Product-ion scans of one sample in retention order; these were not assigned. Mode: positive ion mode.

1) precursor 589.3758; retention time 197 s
Main peaks, above 15% of base peak: m/z 133.0860 239.1425 305.1577 393.2110 437.2346 578.3189 578.8231 579.3237 586.3010 586.8378 587.3350
Other peaks, below 15%: m/z 217.1061 261.1305 587.8281

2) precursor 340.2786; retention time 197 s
Main peaks, above 15% of base peak: m/z 100.1117 141.1170 163.0754 181.0460 182.1533 209.1633 210.1484 211.1535 213.1749 227.1762 276.7282 277.2307 331.2539 338.1087

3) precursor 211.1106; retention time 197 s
Main peaks, above 15% of base peak: m/z 105.0330 149.0598
Other peaks, below 15%: m/z 106.0365 109.0279 109.0642 119.0834 126.0915 150.0659 155.0363 158.1061 163.0870 167.1181 193.1537 199.0770

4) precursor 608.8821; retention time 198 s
Main peaks, above 15% of base peak: m/z 133.0856 305.1544 349.1842 481.2599 589.3447 597.8560 598.3579 598.8603 600.3342 600.8344 601.3476 606.3661 606.8712 607.3668

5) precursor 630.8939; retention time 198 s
Main peaks, above 15% of base peak: m/z 133.0849 437.2373 481.2668 619.8684 620.3747 622.3486 622.8478 628.3826 628.8841 629.3822
Other peaks, below 15%: m/z 305.1580 393.2092 611.8638 620.8732

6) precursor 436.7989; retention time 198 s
Main peaks, above 15% of base peak: m/z 133.0855 177.1128 221.1392 232.1287 243.1467 252.1651 265.1631 295.6912 298.1681 428.2625 428.7646 429.2574 429.2921 435.2361

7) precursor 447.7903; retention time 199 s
Main peaks, above 15% of base peak: m/z 133.0876 232.1258 428.2690 436.7765 437.2722 439.2550 439.7533 445.2902
Other peaks, below 15%: m/z 210.1098 221.1384 240.1166 265.1649 428.7679 437.7798

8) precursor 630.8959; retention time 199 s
Main peaks, above 15% of base peak: m/z 181.0479 217.1035 305.1568 393.2092 437.2325 481.2596 619.8638 620.3715 622.3436 622.8522 623.3524 628.3820 628.8826 629.3823

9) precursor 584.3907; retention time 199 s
Main peaks, above 15% of base peak: m/z 133.0859 155.0719 283.1790 305.1597 437.2361 481.2618 551.3277 567.3278 575.8444 576.3451 576.8365 578.3229 578.8241 579.3206

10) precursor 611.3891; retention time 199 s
Main peaks, above 15% of base peak: m/z 133.0883 305.1533 600.3333 600.8318 601.3371 608.3201 608.8463 609.3471 609.8477
Other peaks, below 15%: m/z 177.1201 243.1192 261.1305 365.1363 393.2122

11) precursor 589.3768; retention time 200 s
Main peaks, above 15% of base peak: m/z 133.0850 177.1132 221.1372 239.1484 371.2244 375.1987 393.2191 394.2091 578.3186 578.8172 586.3027 586.8284 587.3378 587.8326

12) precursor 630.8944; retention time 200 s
Main peaks, above 15% of base peak: m/z 133.0856 177.1142 181.0485 217.1015 287.1484 611.3641 619.8704 620.3700 620.8708 622.3504 622.8503 628.3835 628.8854 629.3867

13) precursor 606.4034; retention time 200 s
Main peaks, above 15% of base peak: m/z 133.0856 349.1848 438.2332 597.8540 598.3578 599.3624 600.3350 600.8384 601.3325
Other peaks, below 15%: m/z 199.0950 261.1307 589.3416 589.8458 598.8624

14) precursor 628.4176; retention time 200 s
Main peaks, above 15% of base peak: m/z 133.0857 177.1154 393.2113 437.2396 481.2646 578.8078 611.3582 611.8517 619.8704 620.3734 621.3751 622.3485 622.8425 623.3439

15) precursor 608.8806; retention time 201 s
Main peaks, above 15% of base peak: m/z 133.0860 177.1125 393.2115 437.2415 589.8503 597.8577 598.3600 598.8578 600.3341 600.8375 601.3389 606.3701 606.8726 607.3701

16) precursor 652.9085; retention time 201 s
Main peaks, above 15% of base peak: m/z 131.0702 133.0848 134.0885 305.1573 337.1080 481.2603 641.8818 642.3804 642.8928 644.3592 644.8557 650.3960 650.8950 651.3995

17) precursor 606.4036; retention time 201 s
Main peaks, above 15% of base peak: m/z 111.0426 173.0766 177.1100 195.1081 393.2096 437.2332 481.2553 589.3425 589.8438 597.8556 598.3582 598.8612 600.3345 600.8318

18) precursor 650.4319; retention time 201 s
Main peaks, above 15% of base peak: m/z 133.0877 217.1095 221.1424 261.1315 305.1575 337.1039 349.1812 393.2114 437.2307 633.8856 641.8851 642.3864 644.3643 644.8610

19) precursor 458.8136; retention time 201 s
Main peaks, above 15% of base peak: m/z 133.0866 177.1109 208.1462 221.1358 414.7640 415.2520 449.7762 450.2743 450.7756 451.9130 453.7850 456.7755 457.1960 457.2395

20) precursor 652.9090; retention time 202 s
Main peaks, above 15% of base peak: m/z 133.0853 641.8876 642.3865 644.3599 644.8618 650.3952 650.8969 651.4005
Other peaks, below 15%: m/z 305.1543 393.2086 437.2335 481.2592 633.3728 642.8927

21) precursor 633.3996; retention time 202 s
Main peaks, above 15% of base peak: m/z 133.0858 622.3463 622.8525 630.3295 630.8613 631.3613 631.8645
Other peaks, below 15%: m/z 111.0436 221.1345 350.1836 393.2099 437.2318 623.3491 623.8559

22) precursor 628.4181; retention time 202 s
Main peaks, above 15% of base peak: m/z 133.0860 199.1008 261.1302 305.1541 393.2098 437.2347 477.2336 481.2653 619.8718 620.3695 620.8712 622.3470 622.8480 623.3511

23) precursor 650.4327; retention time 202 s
Main peaks, above 15% of base peak: m/z 133.0871 305.1567 337.1027 393.2130 419.2210 479.2449 481.2649 525.2844 633.3587 641.8851 642.3839 644.3639 644.8637 645.3636

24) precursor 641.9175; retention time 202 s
Main peaks, above 15% of base peak: m/z 133.0874 177.1112 243.1255 393.2124 473.2396 481.2616 611.3494 630.3382 633.8728 638.3181 638.8469 639.3392 640.3152 640.3854

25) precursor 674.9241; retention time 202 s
Main peaks, above 15% of base peak: m/z 177.1102 261.1284 305.1522 349.1809 481.2590 663.8951 664.4003 666.3751 666.8711 672.4100 672.9132 673.4078
Other peaks, below 15%: m/z 133.0874 221.1356

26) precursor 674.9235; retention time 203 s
Main peaks, above 15% of base peak: m/z 133.0855 663.8955 664.3945 666.3751 666.8757 672.4093 672.9094 673.4099
Other peaks, below 15%: m/z 239.1454 305.1555 349.1764 365.1340 393.2068 481.2611

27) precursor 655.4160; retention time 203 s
Main peaks, above 15% of base peak: m/z 133.0882 644.3610 644.8589 645.3578 652.3439 652.8724 653.3743 653.8757
Other peaks, below 15%: m/z 134.0867 155.0685 239.1488 305.1585 349.1783 652.3987

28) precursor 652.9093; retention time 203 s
Main peaks, above 15% of base peak: m/z 133.0856 641.8815 642.3834 642.8859 644.3569 644.8594 650.3979 650.8978 651.3975
Other peaks, below 15%: m/z 287.1492 337.1019 349.1830 393.2065 437.2363

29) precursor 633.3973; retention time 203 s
Main peaks, above 15% of base peak: m/z 133.0855 305.1568 437.2322 611.3641 622.3475 622.8486 630.3241 630.8610 631.3630 631.8598
Other peaks, below 15%: m/z 99.0451 213.1273 327.1950 613.3411

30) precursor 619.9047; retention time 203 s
Main peaks, above 15% of base peak: m/z 243.1210 294.1692 337.1050 393.2086 437.2396 456.0806 457.9337 525.7965 530.7911 566.8406 568.0862 604.2894 611.3541 618.3102

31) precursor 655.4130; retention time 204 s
Main peaks, above 15% of base peak: m/z 133.0851 644.3614 644.8570 652.3436 652.8726 653.3733 653.8762
Other peaks, below 15%: m/z 177.1111 349.1794 393.2100 437.2354 481.2636 525.2932 645.3601

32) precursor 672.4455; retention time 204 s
Main peaks, above 15% of base peak: m/z 133.0853 181.0486 283.1727 343.0989 349.1858 393.2121 437.2382 525.2891 663.8923 664.3980 664.8873 665.4030 666.3767 666.8785

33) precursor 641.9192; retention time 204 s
Main peaks, above 15% of base peak: m/z 111.0414 128.0750 133.0853 157.0803 177.1106 243.1235 261.1297 262.1339 274.1100 611.3630 633.3604 633.8672 634.3647 640.3389

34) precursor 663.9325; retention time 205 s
Main peaks, above 15% of base peak: m/z 133.0855 261.1274 287.1466 305.1599 349.1840 393.2070 466.2267 653.8531 655.3795 660.4420 660.8329 660.8629 661.3646 662.3043

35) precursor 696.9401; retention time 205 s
Main peaks, above 15% of base peak: m/z 133.0852 177.1127 685.9108 686.4099 688.3856 688.8904 694.4205 694.9241 695.4261
Other peaks, below 15%: m/z 217.1033 349.1828 525.2913 686.9124 694.3573

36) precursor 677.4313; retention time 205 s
Main peaks, above 15% of base peak: m/z 666.3716 666.8730 674.3580 674.8815 675.3873 675.8879
Other peaks, below 15%: m/z 133.0859 261.1333 349.1848 393.2049 481.2548 667.3705 673.9149 675.4966

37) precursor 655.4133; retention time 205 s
Main peaks, above 15% of base peak: m/z 133.0853 481.2604 644.3621 644.8660 651.9011 652.8707 653.3730 653.8751
Other peaks, below 15%: m/z 111.0460 177.1127 232.1279 327.2003 482.2517 652.3353

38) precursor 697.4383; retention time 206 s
Main peaks, above 15% of base peak: m/z 133.0852 349.1855 481.2587 685.9099 686.4136 686.9149 688.3849 694.4244 694.9251 695.4229 695.9165
Other peaks, below 15%: m/z 195.1219 243.1172 305.1603

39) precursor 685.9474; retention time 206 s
Main peaks, above 15% of base peak: m/z 133.0848 221.1343 237.1252 331.1724 393.2067 481.2597 677.3892 677.8793 677.8927 682.8451 682.8824 683.2341 683.3724 684.3868

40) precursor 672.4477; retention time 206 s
Main peaks, above 15% of base peak: m/z 117.0914 133.0863 181.0494 305.1573 437.2333 663.8977 664.3981 664.8962 666.3721 666.8701 667.3723
Other peaks, below 15%: m/z 221.1353 343.1069 393.2123

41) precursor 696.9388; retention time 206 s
Main peaks, above 15% of base peak: m/z 133.0850 393.2061 481.2599 685.9118 688.8868 694.4238 694.9237 695.4247
Other peaks, below 15%: m/z 239.1467 327.2002 525.2895 677.3976 688.3923 694.8491

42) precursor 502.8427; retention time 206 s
Main peaks, above 15% of base peak: m/z 133.0855 177.1090 210.1136 232.1294 243.1536 254.1452 276.1566 489.8036 494.2986 494.7990 495.3042 497.8368 499.8383 500.8250

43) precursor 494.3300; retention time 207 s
Main peaks, above 15% of base peak: m/z 133.0857 177.1107 199.1261 221.1404 243.1234 265.1658 339.1610 353.2114 472.2449 479.8534 486.9227 492.1693 492.2610 492.3028

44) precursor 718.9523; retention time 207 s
Main peaks, above 15% of base peak: m/z 707.9268 716.4335 716.9350 717.4362
Other peaks, below 15%: m/z 133.0847 177.1145 199.0965 217.1110 343.1039 349.1837 708.4242 710.3925 710.9056 717.3405

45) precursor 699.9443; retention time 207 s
Main peaks, above 15% of base peak: m/z 688.3865 688.8877 696.3694 696.8969 697.4007 697.9017 698.3959
Other peaks, below 15%: m/z 133.0869 137.0607 177.1091 305.1575 437.2376 481.2654 525.2854

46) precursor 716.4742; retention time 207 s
Main peaks, above 15% of base peak: m/z 133.0849 177.1081 305.1525 331.1726 349.1815 375.2042 393.2163 481.2601 525.2914 707.9244 708.9264 710.4033 710.8997 711.4125

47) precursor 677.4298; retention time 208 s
Main peaks, above 15% of base peak: m/z 133.0855 177.1099 313.0904 337.1043 365.1362 393.2117 481.2588 666.3815 674.3652 674.8847 675.3873 675.8851
Other peaks, below 15%: m/z 134.0921 666.8740

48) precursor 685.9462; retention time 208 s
Main peaks, above 15% of base peak: m/z 133.0861 177.1110 197.1126 223.1385 331.1754 360.2106 417.1493 437.2402 551.3695 593.6477 665.9440 677.3952 678.3964 684.3492

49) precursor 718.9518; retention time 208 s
Main peaks, above 15% of base peak: m/z 133.0871 155.0717 710.8984 716.4348 716.9371 717.4388
Other peaks, below 15%: m/z 181.0484 305.1618 437.2299 525.2904 526.2878 569.3195 707.9218 708.4241

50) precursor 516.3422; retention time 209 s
Main peaks, above 15% of base peak: m/z 133.0865 177.1126 199.1261 210.1472 221.1357 243.1478 265.1630 287.1729 309.1917 413.1899 509.6111 510.6220 513.8072 514.8280

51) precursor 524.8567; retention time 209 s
Main peaks, above 15% of base peak: m/z 133.0854 177.1148 181.0504 210.1485 211.1499 221.1449 227.1762 294.1711 311.2013 331.2603 509.2610 516.3167 516.8168 523.2839

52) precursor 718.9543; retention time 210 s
Main peaks, above 15% of base peak: m/z 133.0867 707.9212 708.4210 710.4025 716.4347 716.9379 717.4388
Other peaks, below 15%: m/z 95.0469 177.1116 199.0968 305.1607 393.2101 437.2380 481.2614

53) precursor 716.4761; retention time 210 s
Main peaks, above 15% of base peak: m/z 133.0853 177.1124 239.1454 243.1222 305.1556 343.1052 349.1844 481.2624 699.4122 707.9213 708.4244 708.9351 710.3932 710.8925

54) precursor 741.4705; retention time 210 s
Main peaks, above 15% of base peak: m/z 133.0863 349.1823 393.2083 437.2350 481.2550 525.2878 569.3304 730.4279 732.4080 732.9177 738.4490 738.9527 739.4516 739.9569

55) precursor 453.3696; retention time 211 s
Main peaks, above 15% of base peak: m/z 100.1118 182.1537 209.1637 210.1501 211.1543 213.1758 226.1878 227.1746 229.1659 319.1817 326.2830 343.3084 450.3275 451.2329

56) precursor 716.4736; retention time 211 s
Main peaks, above 15% of base peak: m/z 111.0430 133.0849 149.0767 177.1124 199.1050 415.2518 481.2584 482.2688 525.2880 569.3159 707.9188 710.4012 710.8952 714.5009

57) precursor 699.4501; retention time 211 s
Main peaks, above 15% of base peak: m/z 133.0867 155.0706 283.1740 305.1459 327.2079 343.0992 415.2536 525.2972 649.8504 656.4201 696.8972 697.2437 697.3909 697.9078

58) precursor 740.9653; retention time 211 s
Main peaks, above 15% of base peak: m/z 133.0867 134.0884 177.1125 481.2638 729.9345 732.4048 732.9177 738.4448 738.9448 739.4542
Other peaks, below 15%: m/z 375.2065 393.2089 730.4354 730.9507

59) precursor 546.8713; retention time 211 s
Main peaks, above 15% of base peak: m/z 119.0487 133.0862 177.1132 210.1443 338.1016 340.2217 419.2253 524.8274 526.9926 532.6315 538.3113 538.8342 544.8248 545.2769

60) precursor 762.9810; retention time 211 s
Main peaks, above 15% of base peak: m/z 107.0811 133.0870 155.0710 177.1095 178.1114 265.1080 393.2066 401.1530 481.2656 525.2870 751.9405 760.4587 760.9608 761.4576

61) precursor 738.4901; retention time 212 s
Main peaks, above 15% of base peak: m/z 133.0852 177.1132 261.1300 305.1565 393.2073 437.2310 525.2948 569.3100 729.9322 729.9827 730.4326 731.4298 732.4075 733.4168

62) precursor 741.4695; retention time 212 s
Main peaks, above 15% of base peak: m/z 133.0854 393.2062 729.9258 738.4469 738.9539 739.4507
Other peaks, below 15%: m/z 283.1712 305.1577 437.2360 569.3192 730.4396 730.9381 732.4183 739.9571

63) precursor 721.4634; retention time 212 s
Main peaks, above 15% of base peak: m/z 131.0659 133.0862 177.1116 243.1225 327.2006 375.1951 377.1939 525.2850 717.4739 718.3856 718.4690 718.9114 719.4166 719.9134

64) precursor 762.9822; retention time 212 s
Main peaks, above 15% of base peak: m/z 133.0854 177.1108 181.0503 343.1031 345.1167 437.2347 481.2614 751.9558 752.4506 760.4630 760.9609 761.4614
Other peaks, below 15%: m/z 726.1617 755.9275

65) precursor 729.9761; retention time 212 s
Main peaks, above 15% of base peak: m/z 95.0494 133.0866 137.0608 177.1134 261.1371 340.1559 417.1253 481.2620 507.2802 657.5823 706.3474 721.9171 722.4151 728.3440

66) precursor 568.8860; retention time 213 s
Main peaks, above 15% of base peak: m/z 102.0679 133.0852 177.1109 178.1109 194.9970 375.1270 480.9037 527.2942 560.3423 566.3624 566.4254 566.9319 567.3023 567.3774

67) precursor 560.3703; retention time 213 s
Main peaks, above 15% of base peak: m/z 133.0847 155.1038 177.1135 186.1246 199.1236 221.1382 243.1538 249.1452 265.1642 538.3311 538.8278 557.8333 558.3477 558.8427

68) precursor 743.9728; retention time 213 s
Main peaks, above 15% of base peak: m/z 133.0859 221.1178 525.2901 740.9280 741.4310 741.9330 742.3642 742.4388
Other peaks, below 15%: m/z 349.1848 376.2253 389.1924 403.2004 495.2486 742.4014

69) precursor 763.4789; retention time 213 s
Main peaks, above 15% of base peak: m/z 133.0852 393.2162 569.3161 613.3411 751.9510 752.4498 754.4257 754.9236 760.4616 760.9622 761.4613 761.9631
Other peaks, below 15%: m/z 221.1148 401.1575

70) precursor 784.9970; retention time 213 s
Main peaks, above 15% of base peak: m/z 111.0432 133.0848 318.1951 327.1978 365.1324 437.2337 481.2597 772.1492 773.9649 777.4342 782.4720 782.9726 783.1841 783.4745

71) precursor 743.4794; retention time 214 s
Main peaks, above 15% of base peak: m/z 133.0858 181.0496 361.8726 383.1533 581.4695 692.3875 701.5992 729.3791 732.4315 737.8495 740.3885 740.9246 741.4261 741.9231

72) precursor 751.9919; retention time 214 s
Main peaks, above 15% of base peak: m/z 131.0834 133.0869 143.0721 159.0799 236.1434 291.1660 305.1588 313.0909 327.1982 425.2140 481.2700 526.2975 749.4003 749.4393

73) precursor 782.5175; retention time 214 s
Main peaks, above 15% of base peak: m/z 89.0613 133.0870 177.1157 331.1697 365.1348 366.1375 367.2128 425.2620 438.2287 481.2610 569.3282 570.3243 774.4712 780.5247

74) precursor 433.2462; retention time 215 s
Main peaks, above 15% of base peak: m/z 107.0490 131.0484 307.1693 308.1705 349.1817 361.1776
Other peaks, below 15%: m/z 108.0508 132.0529 173.0960 185.0604 187.1111 189.1276 245.1364 399.1995

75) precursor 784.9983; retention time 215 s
Main peaks, above 15% of base peak: m/z 133.0849 195.1138 261.1313 365.1369 437.2388 525.2914 773.5415 773.9525 774.4622 782.0255 782.4753 782.9750 783.2477 783.4793

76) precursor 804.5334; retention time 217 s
Main peaks, above 15% of base peak: m/z 107.0502 133.0852 175.0989 197.1181 281.1459 315.1876 361.2210 463.3053 481.2607 767.7465 795.9766 796.4665 796.9868 802.5511

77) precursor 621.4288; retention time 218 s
Main peaks, above 15% of base peak: m/z 108.0523 207.1003 279.1636 437.1979 547.3245 612.8745 613.0193 613.3776 615.7840 618.4357 618.8942 619.0939 619.3849 619.8942

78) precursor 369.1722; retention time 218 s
Main peaks, above 15% of base peak: m/z 86.0054 107.0503 109.0640 119.0812 141.0957 151.0738 171.1203 173.1261 185.1115 225.1118 290.0934 309.1773 321.1240 367.2066

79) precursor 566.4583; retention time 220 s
Main peaks, above 15% of base peak: m/z 100.1124 182.1550 209.1623 210.1489 228.1851 276.7281 281.1694 326.2773 337.1033 338.2164 343.3053 526.2842 558.3005 562.3148

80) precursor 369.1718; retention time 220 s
Main peaks, above 15% of base peak: m/z 129.0669 133.0865 135.0802 137.0980 155.1083 159.1227 209.0650 241.1714 261.1788 273.0939 275.1618 366.1402 367.1402 367.2069

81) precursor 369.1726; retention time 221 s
Main peaks, above 15% of base peak: m/z 97.0631 99.0436 100.1149 117.0918 118.0940 127.0399 133.1003 153.0966 175.1339 219.1620 335.1842 349.1963 367.2025 367.2556

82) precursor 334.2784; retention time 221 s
Main peaks, above 15% of base peak: m/z 100.1122 105.0337 114.0926 149.0592 150.0663 182.1581 198.1502 220.9698 262.7160 325.7503 326.2481
Other peaks, below 15%: m/z 170.1532 227.1768 279.2013

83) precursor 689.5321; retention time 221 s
Main peaks, above 15% of base peak: m/z 131.0838 155.0883 215.1454 216.1234 373.2042 391.2264 402.9729 403.4839 428.9285 449.7043 636.4792 678.9191 682.8934 685.4185

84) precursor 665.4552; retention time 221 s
Main peaks, above 15% of base peak: m/z 133.0884 198.1453 201.1141 210.1525 227.1307 239.1533 324.1989 369.1487 468.3130 583.7254 657.9262 662.9227 663.4184 663.9017

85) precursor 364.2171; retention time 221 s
Main peaks, above 15% of base peak: m/z 101.0581 129.0529 172.0892 201.1138 329.1599 330.1613 345.2220
Other peaks, below 15%: m/z 109.0674 120.0792 144.1085 202.1220 234.0859 278.8937 321.1455

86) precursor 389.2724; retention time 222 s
Main peaks, above 15% of base peak: m/z 135.0663 149.0244 162.0704 194.1124 204.1356 227.1267 228.1586 242.0614 281.1027 324.2025 325.7472 337.1155 359.1398 373.1860

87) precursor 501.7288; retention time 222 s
Main peaks, above 15% of base peak: m/z 100.1125 182.1552 209.1649 210.1483 211.1482 326.2794 337.2133 343.3084 390.3185 407.2385 435.3327 453.3496 496.0409 499.2229

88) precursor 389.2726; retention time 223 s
Main peaks, above 15% of base peak: m/z 91.0537 123.0449 137.0584 149.0243 163.0743 173.0817 217.0802 240.1628 264.1916 283.1932 373.1871 374.1994 387.2089 387.2457

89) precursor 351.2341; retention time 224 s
Main peaks, above 15% of base peak: m/z 100.1109 115.0523 120.0356 151.0836 175.1200 193.1026 195.0997 275.2105 286.1787 305.0800 332.2635 345.8371 349.1649 349.1992

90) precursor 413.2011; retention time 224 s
Main peaks, above 15% of base peak: m/z 105.0337 111.0781 121.1031 138.1311 149.0573 169.0998 182.1507 208.0944 248.1777 253.8632 256.1587 268.2106 272.2009 300.1964

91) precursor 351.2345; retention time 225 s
Main peaks, above 15% of base peak: m/z 91.0575 103.0746 183.1368 235.0053 297.1761 314.2812 316.1924 317.2064 320.7144 333.2305 342.7200 349.1430 349.1936 349.7227

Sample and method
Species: Homo sapiens
MS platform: maXis
Sample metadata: material: skin swab
Data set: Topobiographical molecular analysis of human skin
